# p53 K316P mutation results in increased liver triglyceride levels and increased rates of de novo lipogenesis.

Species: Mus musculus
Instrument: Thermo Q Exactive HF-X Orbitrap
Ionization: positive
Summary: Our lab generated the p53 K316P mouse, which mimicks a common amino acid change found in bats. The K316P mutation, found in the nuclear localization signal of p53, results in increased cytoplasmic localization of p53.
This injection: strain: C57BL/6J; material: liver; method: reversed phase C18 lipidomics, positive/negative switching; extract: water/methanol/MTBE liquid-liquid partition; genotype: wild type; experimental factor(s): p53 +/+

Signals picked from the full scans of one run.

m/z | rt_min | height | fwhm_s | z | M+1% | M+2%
726.624 | 11.67 | 1.7e6 | 7 | - | - | -
326.378 | 11.67 | 1.5e6 | 35 | - | - | -
531.406 | 11.67 | 1.4e6 | 10 | - | - | -
1238.051 | 11.70 | 2.6e7 | 5 | 1 | 87 | 36
621.546 | 11.70 | 2.1e7 | 7 | 1 | 43 | 12
730.574 | 11.70 | 1.6e7 | 7 | 1 | 49 | -
640.624 | 11.70 | 7.4e6 | 5 | 1 | 47 | -
1264.065 | 11.70 | 7.1e6 | 8 | 1 | 101 | 39
265.253 | 11.70 | 6.2e6 | 7 | - | - | -
914.661 | 11.70 | 3.4e6 | 7 | 1 | 41 | -
247.242 | 11.70 | 3.0e6 | 5 | - | - | -
622.613 | 11.70 | 2.9e6 | 5 | - | - | -
467.410 | 11.70 | 2.9e6 | 7 | - | - | -
439.378 | 11.70 | 2.7e6 | 8 | - | - | -
411.347 | 11.70 | 2.4e6 | 10 | - | - | -
589.555 | 11.70 | 2.3e6 | 7 | - | - | -
495.441 | 11.70 | 1.9e6 | 39 | - | - | -
624.507 | 11.70 | 1.8e6 | 22 | - | - | -
311.258 | 11.70 | 1.7e6 | 5 | - | - | -
607.471 | 11.70 | 1.6e6 | 10 | - | - | -
388.394 | 11.70 | 1.5e6 | 42 | - | - | -
712.609 | 11.70 | 1.4e6 | 11 | - | - | -
696.650 | 11.70 | 1.4e6 | 5 | - | - | -
877.805 | 11.70 | 1.2e6 | 33 | - | - | -
740.677 | 11.70 | 1.2e6 | 14 | - | - | -
290.269 | 11.70 | 1.2e6 | 23 | - | - | -
453.358 | 11.70 | 1.1e6 | 10 | - | - | -
870.756 | 11.70 | 1.0e6 | 7 | - | - | -
597.488 | 11.70 | 1.0e6 | 15 | - | - | -
665.461 | 11.70 | 1.0e6 | 8 | - | - | -
284.331 | 11.70 | 9.7e5 | 23 | - | - | -
705.500 | 11.70 | 9.6e5 | 5 | - | - | -
752.641 | 11.72 | 9.9e6 | 5 | 1 | 41 | -
365.305 | 11.72 | 8.7e6 | 5 | - | - | -
1399.314 | 11.72 | 3.2e6 | 31 | - | - | -
808.622 | 11.72 | 2.4e6 | 7 | - | - | -
1401.322 | 11.72 | 2.0e6 | 33 | - | - | -
918.695 | 11.72 | 2.0e6 | 5 | - | - | -
365.106 | 11.72 | 1.5e6 | 22 | - | - | -
365.278 | 11.72 | 1.3e6 | 23 | - | - | -
565.520 | 11.72 | 1.2e6 | 11 | - | - | -
664.584 | 11.74 | 2.5e7 | 11 | 1 | 46 | 12
782.606 | 11.74 | 1.8e7 | 5 | 1 | 50 | -
367.321 | 11.74 | 1.4e7 | 5 | - | - | -
888.646 | 11.74 | 1.3e7 | 5 | - | - | -
647.561 | 11.74 | 1.1e7 | 4 | 1 | 45 | -
864.646 | 11.74 | 4.9e6 | 8 | 1 | 48 | -
770.644 | 11.74 | 4.3e6 | 10 | 1 | 48 | -
1290.078 | 11.74 | 1.7e6 | 10 | 1 | 70 | -
879.743 | 11.74 | 1.6e6 | 27 | - | - | -
854.605 | 11.76 | 5.8e6 | 5 | - | - | -
828.589 | 11.76 | 4.3e6 | 7 | - | - | -
903.652 | 11.76 | 2.9e6 | 5 | - | - | -
732.585 | 11.76 | 2.7e6 | 8 | - | - | -
263.237 | 11.76 | 1.6e6 | 10 | - | - | -
1186.847 | 11.76 | 1.3e6 | 37 | - | - | -
1605.319 | 11.79 | 1.4e7 | 5 | - | - | -
1681.359 | 11.79 | 9.6e6 | 5 | - | - | -
310.310 | 11.79 | 7.5e6 | 5 | - | - | -
1653.327 | 11.79 | 7.3e6 | 7 | - | - | -
529.462 | 11.79 | 6.8e6 | 7 | - | - | -
756.589 | 11.79 | 5.5e6 | 8 | 1 | 50 | -
566.551 | 11.79 | 4.2e6 | 5 | - | - | -
913.607 | 11.79 | 2.9e6 | 5 | - | - | -
1571.246 | 11.81 | 5.3e6 | 9 | 1 | 91 | -
1620.258 | 11.81 | 2.6e6 | 8 | - | - | -
218.674 | 11.81 | 1.9e6 | 23 | - | - | -
1655.345 | 11.83 | 1.1e7 | 7 | 1 | 83 | 60
839.703 | 11.83 | 6.8e6 | 5 | 1 | 59 | -
218.678 | 11.83 | 3.6e6 | 12 | - | - | -
1598.827 | 11.85 | 1.0e7 | 5 | 2 | 216 | -
1216.489 | 11.85 | 7.5e6 | 5 | - | - | -
1216.991 | 11.85 | 4.5e6 | 7 | - | - | -
732.617 | 11.85 | 3.9e6 | 5 | - | - | -
226.120 | 11.85 | 3.4e6 | 11 | - | - | -
1215.989 | 11.85 | 3.1e6 | 7 | - | - | -
814.128 | 11.85 | 3.1e6 | 8 | - | - | -
758.638 | 11.85 | 1.6e6 | 11 | - | - | -
1585.823 | 11.87 | 8.3e6 | 5 | - | - | -
1612.282 | 11.87 | 7.3e6 | 4 | 1 | 87 | -
1614.801 | 11.87 | 6.0e6 | 5 | 2 | 119 | -
1573.259 | 11.87 | 5.8e6 | 11 | - | - | -
787.259 | 11.87 | 4.4e6 | 7 | - | - | -
758.606 | 11.87 | 4.3e6 | 9 | 1 | 40 | -
1545.228 | 11.87 | 4.2e6 | 7 | 1 | 121 | -
1609.319 | 11.87 | 3.8e6 | 5 | 2 | 278 | -
617.588 | 11.87 | 3.3e6 | 5 | - | - | -
646.613 | 11.90 | 9.3e6 | 8 | 1 | 37 | -
1202.979 | 11.90 | 5.2e6 | 5 | 2 | 164 | -
1561.261 | 11.90 | 4.9e6 | 5 | 1 | 97 | -
610.593 | 11.90 | 4.7e6 | 9 | 1 | 62 | -
1569.235 | 11.90 | 3.9e6 | 7 | 1 | 82 | -
218.681 | 11.90 | 2.7e6 | 9 | - | - | -
1107.787 | 11.90 | 1.2e6 | 58 | - | - | -
633.582 | 11.92 | 2.5e7 | 7 | 1 | 48 | 11
824.619 | 11.92 | 1.1e7 | 11 | - | - | -
664.587 | 11.92 | 7.9e6 | 8 | 1 | 54 | -
647.562 | 11.92 | 7.3e6 | 8 | 1 | 51 | -
683.599 | 11.92 | 6.5e6 | 7 | 1 | 38 | -
594.583 | 11.92 | 5.7e6 | 5 | 1 | 49 | -
626.586 | 11.92 | 5.6e6 | 7 | - | - | -
766.551 | 11.92 | 4.5e6 | 7 | 1 | 32 | -
363.290 | 11.92 | 4.1e6 | 7 | - | - | -
558.562 | 11.92 | 4.1e6 | 7 | - | - | -
1584.252 | 11.92 | 3.6e6 | 4 | - | - | -
1455.262 | 11.92 | 3.3e6 | 8 | 1 | 75 | -
877.639 | 11.92 | 2.8e6 | 8 | - | - | -
920.772 | 11.92 | 1.9e6 | 9 | - | - | -
664.624 | 11.92 | 1.3e6 | 34 | - | - | -
668.596 | 11.94 | 1.9e7 | 7 | 1 | 38 | -
616.564 | 11.94 | 1.7e7 | 5 | - | - | -
620.599 | 11.94 | 1.2e7 | 7 | 1 | 45 | -
262.253 | 11.94 | 1.1e7 | 7 | 1 | 20 | -
1619.331 | 11.94 | 1.1e7 | 5 | 1 | 115 | 60
669.544 | 11.94 | 1.0e7 | 7 | 1 | 40 | -
800.617 | 11.94 | 9.5e6 | 13 | 1 | 54 | 21
612.609 | 11.94 | 9.3e6 | 7 | 1 | 52 | -
584.577 | 11.94 | 9.1e6 | 5 | 1 | 44 | -
659.598 | 11.94 | 6.9e6 | 12 | 1 | 51 | -
894.695 | 11.94 | 6.5e6 | 7 | 1 | 45 | -
876.686 | 11.94 | 6.5e6 | 5 | 1 | 57 | -
658.553 | 11.94 | 5.7e6 | 5 | 1 | 49 | -
796.582 | 11.94 | 4.7e6 | 5 | 1 | 52 | -
467.374 | 11.94 | 3.0e6 | 9 | - | - | -
549.488 | 11.94 | 2.8e6 | 13 | 1 | 46 | -
804.553 | 11.94 | 2.2e6 | 35 | - | - | -
684.569 | 11.94 | 1.7e6 | 5 | - | - | -
280.264 | 11.94 | 1.6e6 | 7 | - | - | -
312.362 | 11.94 | 1.1e6 | 12 | - | - | -
848.639 | 11.96 | 1.5e7 | 5 | 1 | 53 | 25
748.586 | 11.96 | 6.7e6 | 5 | 1 | 43 | -
493.389 | 11.96 | 6.2e6 | 8 | 1 | 25 | -
643.529 | 11.96 | 5.6e6 | 12 | 1 | 43 | -
607.566 | 11.96 | 5.6e6 | 7 | 1 | 41 | -
628.550 | 11.96 | 5.5e6 | 8 | - | - | -
655.568 | 11.96 | 5.3e6 | 11 | 1 | 37 | -
797.627 | 11.96 | 5.0e6 | 7 | 1 | 51 | -
812.694 | 11.96 | 4.8e6 | 5 | - | - | -
523.473 | 11.96 | 4.3e6 | 13 | 1 | 39 | -
654.640 | 11.96 | 4.0e6 | 5 | - | - | -
858.638 | 11.96 | 3.8e6 | 5 | - | - | -
780.554 | 11.96 | 3.5e6 | 39 | - | - | -
355.284 | 11.96 | 3.5e6 | 12 | - | - | -
633.508 | 11.96 | 2.8e6 | 11 | - | - | -
740.641 | 11.96 | 2.6e6 | 15 | 1 | 58 | -
685.610 | 11.96 | 2.5e6 | 8 | - | - | -
659.524 | 11.96 | 2.0e6 | 8 | - | - | -
1401.320 | 11.96 | 2.0e6 | 15 | 1 | 44 | -
770.565 | 11.96 | 2.0e6 | 16 | - | - | -
744.554 | 11.96 | 1.9e6 | 16 | - | - | -
833.588 | 11.96 | 1.7e6 | 26 | - | - | -
565.520 | 11.96 | 1.7e6 | 12 | - | - | -
296.295 | 11.96 | 1.6e6 | 58 | - | - | -
735.573 | 11.96 | 1.6e6 | 27 | - | - | -
641.513 | 11.96 | 1.6e6 | 12 | - | - | -
909.713 | 11.96 | 1.6e6 | 9 | - | - | -
677.549 | 11.96 | 1.5e6 | 7 | - | - | -
894.631 | 11.96 | 1.5e6 | 7 | - | - | -
865.691 | 11.96 | 1.4e6 | 8 | - | - | -
960.733 | 11.96 | 1.4e6 | 9 | - | - | -
667.528 | 11.96 | 1.3e6 | 18 | - | - | -
699.594 | 11.96 | 1.3e6 | 7 | - | - | -
904.758 | 11.96 | 1.3e6 | 11 | - | - | -
607.392 | 11.96 | 1.1e6 | 23 | - | - | -
324.326 | 11.96 | 1.0e6 | 26 | - | - | -
867.610 | 11.96 | 9.6e5 | 5 | - | - | -
610.541 | 11.96 | 8.7e5 | 20 | - | - | -
680.583 | 11.99 | 8.4e6 | 8 | 1 | 48 | -
631.528 | 11.99 | 4.7e6 | 5 | 1 | 49 | -
654.568 | 11.99 | 4.4e6 | 12 | - | - | -
591.535 | 11.99 | 4.3e6 | 7 | - | - | -
685.540 | 11.99 | 3.4e6 | 7 | 1 | 29 | -
1399.314 | 11.99 | 3.1e6 | 27 | - | - | -
1618.333 | 11.99 | 2.2e6 | 8 | - | - | -
657.580 | 11.99 | 2.2e6 | 7 | - | - | -
836.546 | 11.99 | 2.0e6 | 26 | - | - | -
409.332 | 11.99 | 1.7e6 | 11 | - | - | -
343.296 | 11.99 | 1.6e6 | 84 | - | - | -
327.289 | 11.99 | 1.6e6 | 5 | - | - | -
306.279 | 11.99 | 1.4e6 | 8 | - | - | -
907.701 | 11.99 | 1.4e6 | 13 | - | - | -
928.758 | 11.99 | 1.3e6 | 15 | 1 | 72 | -
647.501 | 11.99 | 1.0e6 | 11 | - | - | -
314.277 | 11.99 | 7.6e5 | 9 | - | - | -
327.253 | 11.99 | 6.4e5 | 7 | - | - | -
586.592 | 12.01 | 2.4e7 | 5 | 1 | 41 | 15
1590.309 | 12.01 | 1.6e7 | 5 | 1 | 101 | -
622.614 | 12.01 | 1.2e7 | 8 | 1 | 42 | -
880.677 | 12.01 | 8.8e6 | 7 | 1 | 68 | 21
830.663 | 12.01 | 8.1e6 | 9 | 1 | 46 | -
945.810 | 12.01 | 8.1e6 | 5 | 1 | 63 | -
580.640 | 12.01 | 7.6e6 | 7 | 1 | 45 | -
578.660 | 12.01 | 7.2e6 | 7 | 1 | 42 | -
1593.316 | 12.01 | 6.5e6 | 5 | 1 | 63 | 39
832.623 | 12.01 | 4.9e6 | 5 | - | - | -
574.592 | 12.01 | 3.6e6 | 5 | - | - | -
631.566 | 12.01 | 3.6e6 | 7 | - | - | -
706.599 | 12.01 | 3.5e6 | 8 | 1 | 56 | -
407.316 | 12.01 | 2.1e6 | 5 | - | - | -
896.771 | 12.01 | 2.0e6 | 81 | - | - | -
653.548 | 12.01 | 1.8e6 | 7 | - | - | -
340.358 | 12.01 | 1.7e6 | 9 | - | - | -
388.394 | 12.01 | 1.5e6 | 30 | - | - | -
1426.241 | 12.01 | 1.3e6 | 5 | - | - | -
283.283 | 12.01 | 1.1e6 | 11 | - | - | -
840.577 | 12.01 | 1.1e6 | 8 | - | - | -
252.269 | 12.01 | 8.2e5 | 5 | - | - | -
547.472 | 12.01 | 7.9e5 | 23 | - | - | -
838.682 | 12.03 | 9.0e6 | 9 | 1 | 27 | -
804.648 | 12.03 | 7.6e6 | 7 | 1 | 59 | -
1608.332 | 12.03 | 2.6e6 | 4 | - | - | -
860.732 | 12.03 | 2.0e6 | 7 | - | - | -
389.305 | 12.03 | 2.0e6 | 11 | - | - | -
891.706 | 12.03 | 1.9e6 | 24 | - | - | -
851.714 | 12.03 | 1.6e6 | 9 | - | - | -
836.615 | 12.03 | 1.5e6 | 16 | - | - | -
778.607 | 12.03 | 1.5e6 | 8 | - | - | -
533.420 | 12.03 | 1.0e6 | 11 | - | - | -
933.715 | 12.03 | 1.0e6 | 9 | - | - | -
290.269 | 12.03 | 9.9e5 | 24 | - | - | -
587.468 | 12.03 | 9.8e5 | 7 | - | - | -
629.478 | 12.03 | 9.7e5 | 5 | - | - | -
850.785 | 12.03 | 9.2e5 | 23 | - | - | -
616.502 | 12.03 | 9.2e5 | 8 | - | - | -
483.368 | 12.03 | 9.0e5 | 15 | - | - | -
371.327 | 12.03 | 9.0e5 | 24 | - | - | -
1448.968 | 12.03 | 8.3e5 | 5 | - | - | -
878.697 | 12.05 | 1.0e7 | 7 | 1 | 64 | -
695.560 | 12.05 | 5.0e6 | 7 | - | - | -
673.576 | 12.05 | 3.9e6 | 8 | 1 | 50 | -
690.602 | 12.05 | 3.0e6 | 5 | - | - | -
911.731 | 12.05 | 2.0e6 | 20 | - | - | -
937.747 | 12.05 | 1.8e6 | 12 | - | - | -
618.516 | 12.05 | 1.7e6 | 14 | - | - | -
591.497 | 12.05 | 1.4e6 | 9 | - | - | -
645.595 | 12.05 | 1.0e6 | 8 | - | - | -
241.236 | 12.05 | 1.0e6 | 16 | - | - | -
522.598 | 12.05 | 9.7e5 | 27 | - | - | -
538.540 | 12.05 | 7.0e5 | 12 | - | - | -
666.640 | 12.08 | 8.3e6 | 9 | 1 | 46 | -
688.622 | 12.08 | 6.5e6 | 7 | 1 | 43 | -
849.684 | 12.08 | 6.3e6 | 7 | - | - | -
213.164 | 12.08 | 4.6e6 | 11 | - | - | -
705.501 | 12.08 | 4.3e6 | 16 | 1 | 56 | -
814.632 | 12.08 | 2.2e6 | 20 | - | - | -
657.544 | 12.08 | 2.1e6 | 9 | - | - | -
201.164 | 12.08 | 2.1e6 | 9 | - | - | -
617.549 | 12.08 | 1.6e6 | 8 | - | - | -
813.549 | 12.08 | 1.5e6 | 18 | - | - | -
361.274 | 12.08 | 1.5e6 | 14 | - | - | -
227.180 | 12.08 | 1.3e6 | 8 | - | - | -
942.725 | 12.08 | 1.2e6 | 5 | - | - | -
792.606 | 12.08 | 1.2e6 | 12 | - | - | -
796.621 | 12.08 | 1.0e6 | 8 | - | - | -
837.547 | 12.08 | 9.6e5 | 14 | - | - | -
811.666 | 12.10 | 2.1e7 | 7 | 1 | 52 | -
310.310 | 12.10 | 1.7e7 | 5 | 1 | 22 | -
852.684 | 12.10 | 1.5e7 | 7 | 1 | 53 | -
918.693 | 12.10 | 1.4e7 | 5 | 1 | 60 | -
855.694 | 12.10 | 1.3e7 | 7 | - | - | -
657.601 | 12.10 | 1.3e7 | 10 | 1 | 22 | -
648.629 | 12.10 | 1.1e7 | 8 | 1 | 46 | -
615.580 | 12.10 | 8.2e6 | 7 | - | - | -
694.719 | 12.10 | 6.7e6 | 5 | - | - | -
680.703 | 12.10 | 6.1e6 | 5 | 1 | 50 | -
596.597 | 12.10 | 4.4e6 | 7 | 1 | 55 | -
309.326 | 12.10 | 4.0e6 | 5 | - | - | -
771.604 | 12.10 | 3.1e6 | 8 | - | - | -
670.612 | 12.10 | 3.0e6 | 5 | - | - | -
578.588 | 12.10 | 2.7e6 | 5 | - | - | -
1148.827 | 12.10 | 2.4e6 | 5 | - | - | -
813.618 | 12.10 | 1.7e6 | 18 | - | - | -
652.538 | 12.10 | 1.3e6 | 23 | - | - | -
566.571 | 12.10 | 1.0e6 | 23 | - | - | -
564.608 | 12.10 | 8.1e5 | 10 | - | - | -
765.522 | 12.12 | 1.9e7 | 5 | 1 | 55 | 15
776.653 | 12.12 | 1.5e7 | 7 | 1 | 51 | -
856.679 | 12.12 | 1.1e7 | 10 | 1 | 51 | 17
640.625 | 12.12 | 8.6e6 | 10 | 1 | 51 | -
634.613 | 12.12 | 6.6e6 | 11 | 1 | 50 | -
645.489 | 12.12 | 5.5e6 | 5 | 1 | 39 | -
598.592 | 12.12 | 5.0e6 | 10 | 1 | 44 | -
709.555 | 12.12 | 4.8e6 | 5 | 1 | 60 | 24
535.378 | 12.12 | 3.9e6 | 5 | 1 | 37 | -
1199.814 | 12.12 | 3.1e6 | 5 | - | - | -
577.426 | 12.12 | 3.0e6 | 7 | - | - | -
603.441 | 12.12 | 2.9e6 | 5 | - | - | -
591.442 | 12.12 | 2.6e6 | 5 | - | - | -
509.363 | 12.12 | 2.6e6 | 5 | - | - | -
772.618 | 12.12 | 2.5e6 | 8 | - | - | -
467.316 | 12.12 | 2.5e6 | 5 | - | - | -
1177.829 | 12.12 | 2.1e6 | 5 | - | - | -
781.558 | 12.12 | 1.6e6 | 26 | - | - | -
283.263 | 12.12 | 1.6e6 | 50 | - | - | -
631.473 | 12.12 | 1.5e6 | 5 | - | - | -
399.253 | 12.12 | 1.4e6 | 5 | - | - | -
790.536 | 12.12 | 1.3e6 | 24 | - | - | -
992.745 | 12.12 | 9.5e5 | 20 | - | - | -
1080.798 | 12.12 | 8.1e5 | 16 | - | - | -
745.557 | 12.12 | 7.9e5 | 18 | - | - | -
1624.346 | 12.14 | 2.2e7 | 6 | 1 | 110 | -
783.674 | 12.14 | 1.5e7 | 7 | - | - | -
891.653 | 12.14 | 4.4e6 | 7 | 1 | 61 | -
807.693 | 12.14 | 4.0e6 | 10 | - | - | -
1589.354 | 12.14 | 3.9e6 | 10 | - | - | -
640.598 | 12.14 | 3.6e6 | 6 | - | - | -
834.641 | 12.14 | 3.3e6 | 7 | - | - | -
678.639 | 12.14 | 2.5e6 | 10 | 1 | 44 | -
900.601 | 12.14 | 2.2e6 | 6 | - | - | -
1201.866 | 12.14 | 2.1e6 | 87 | - | - | -
329.167 | 12.14 | 1.4e6 | 27 | - | - | -
1111.802 | 12.14 | 1.2e6 | 5 | - | - | -
885.637 | 12.14 | 1.2e6 | 6 | - | - | -
1203.862 | 12.14 | 1.1e6 | 24 | - | - | -
788.613 | 12.17 | 5.7e6 | 24 | 1 | 65 | -
881.628 | 12.17 | 2.0e6 | 11 | - | - | -
908.642 | 12.17 | 1.7e6 | 8 | - | - | -
877.802 | 12.17 | 1.2e6 | 24 | - | - | -
815.635 | 12.17 | 1.1e6 | 8 | - | - | -
608.598 | 12.19 | 7.8e6 | 5 | 1 | 46 | -
572.577 | 12.19 | 6.4e6 | 5 | - | - | -
250.253 | 12.19 | 5.9e6 | 10 | 1 | 20 | -
267.211 | 12.19 | 3.9e6 | 7 | - | - | -
624.629 | 12.19 | 3.5e6 | 7 | - | - | -
877.728 | 12.19 | 2.6e6 | 26 | - | - | -
786.684 | 12.19 | 1.5e6 | 7 | - | - | -
718.632 | 12.19 | 1.4e6 | 11 | - | - | -
828.553 | 12.19 | 1.4e6 | 24 | - | - | -
897.774 | 12.19 | 1.1e6 | 26 | - | - | -
939.706 | 12.19 | 9.1e5 | 18 | - | - | -
883.627 | 12.19 | 7.7e5 | 7 | - | - | -
621.602 | 12.19 | 6.1e5 | 7 | - | - | -
656.596 | 12.21 | 2.7e7 | 12 | - | - | -
579.535 | 12.21 | 1.6e7 | 11 | 1 | 46 | 9
367.321 | 12.21 | 1.0e7 | 7 | 1 | 24 | -
695.560 | 12.21 | 6.6e6 | 5 | 1 | 46 | -
828.683 | 12.21 | 6.0e6 | 5 | - | - | -
808.623 | 12.21 | 5.7e6 | 5 | - | - | -
662.606 | 12.21 | 5.2e6 | 7 | 1 | 46 | -
830.709 | 12.21 | 5.1e6 | 7 | 1 | 72 | 36
650.645 | 12.21 | 4.5e6 | 7 | - | - | -
808.662 | 12.21 | 3.5e6 | 7 | - | - | -
262.253 | 12.21 | 3.4e6 | 5 | - | - | -
920.705 | 12.21 | 3.1e6 | 14 | - | - | -
563.540 | 12.21 | 2.7e6 | 7 | - | - | -
696.629 | 12.21 | 1.6e6 | 5 | - | - | -
423.362 | 12.21 | 1.6e6 | 5 | - | - | -
772.659 | 12.21 | 1.5e6 | 10 | - | - | -
642.567 | 12.21 | 1.1e6 | 7 | - | - | -
889.690 | 12.21 | 1.1e6 | 10 | - | - | -
639.497 | 12.21 | 7.4e5 | 8 | - | - | -
631.566 | 12.23 | 1.7e7 | 12 | 1 | 49 | 12
666.604 | 12.23 | 9.7e6 | 12 | 1 | 50 | -
668.656 | 12.23 | 9.5e6 | 7 | 1 | 50 | -
687.531 | 12.23 | 4.3e6 | 7 | 1 | 46 | -
758.607 | 12.23 | 3.4e6 | 8 | 1 | 69 | -
439.379 | 12.23 | 3.0e6 | 11 | 1 | 30 | -
649.577 | 12.23 | 1.7e6 | 7 | - | - | -
537.488 | 12.23 | 1.1e6 | 20 | - | - | -
680.584 | 12.23 | 7.5e5 | 7 | - | - | -
339.290 | 12.26 | 1.7e7 | 8 | 1 | 23 | -
619.528 | 12.26 | 1.6e7 | 10 | 1 | 42 | 11
341.305 | 12.26 | 1.6e7 | 8 | 1 | 23 | -
640.589 | 12.26 | 1.4e7 | 5 | 1 | 38 | -
661.517 | 12.26 | 5.7e6 | 5 | 1 | 34 | -
635.502 | 12.26 | 2.1e6 | 8 | 1 | 41 | -
876.649 | 12.26 | 1.6e6 | 7 | - | - | -
467.410 | 12.26 | 1.5e6 | 8 | - | - | -
314.277 | 12.26 | 1.4e6 | 10 | - | - | -
642.517 | 12.26 | 7.0e5 | 7 | - | - | -
798.683 | 12.28 | 2.3e7 | 7 | 1 | 53 | 15
697.575 | 12.28 | 1.7e7 | 7 | 1 | 43 | 13
657.583 | 12.28 | 8.8e6 | 7 | 1 | 41 | -
836.639 | 12.28 | 7.0e6 | 5 | 1 | 44 | -
692.619 | 12.28 | 7.0e6 | 7 | 1 | 51 | -
916.673 | 12.28 | 4.6e6 | 5 | 1 | 50 | -
395.352 | 12.28 | 3.8e6 | 7 | - | - | -
866.660 | 12.28 | 3.3e6 | 10 | 1 | 57 | -
636.629 | 12.28 | 3.0e6 | 13 | 1 | 40 | -
675.593 | 12.28 | 2.6e6 | 5 | - | - | -
910.752 | 12.28 | 1.9e6 | 11 | - | - | -
684.649 | 12.28 | 1.8e6 | 5 | - | - | -
901.805 | 12.28 | 1.7e6 | 58 | - | - | -
878.735 | 12.28 | 1.6e6 | 11 | - | - | -
811.646 | 12.28 | 1.3e6 | 5 | - | - | -
965.720 | 12.28 | 1.3e6 | 18 | - | - | -
960.769 | 12.28 | 1.1e6 | 7 | 1 | 66 | -
848.770 | 12.28 | 1.1e6 | 26 | - | - | -
914.783 | 12.28 | 1.0e6 | 5 | - | - | -
834.529 | 12.28 | 6.8e5 | 10 | - | - | -
922.782 | 12.28 | 6.6e5 | 16 | - | - | -
818.663 | 12.30 | 2.8e7 | 5 | 1 | 51 | -
629.549 | 12.30 | 6.2e6 | 7 | 1 | 39 | -
760.621 | 12.30 | 2.7e6 | 5 | - | - | -
901.726 | 12.30 | 2.6e6 | 19 | - | - | -
589.556 | 12.30 | 2.6e6 | 5 | - | - | -
941.721 | 12.30 | 2.1e6 | 11 | 1 | 80 | -
915.705 | 12.30 | 1.9e6 | 16 | - | - | -
633.638 | 12.30 | 1.4e6 | 14 | - | - | -
677.512 | 12.30 | 1.4e6 | 8 | - | - | -
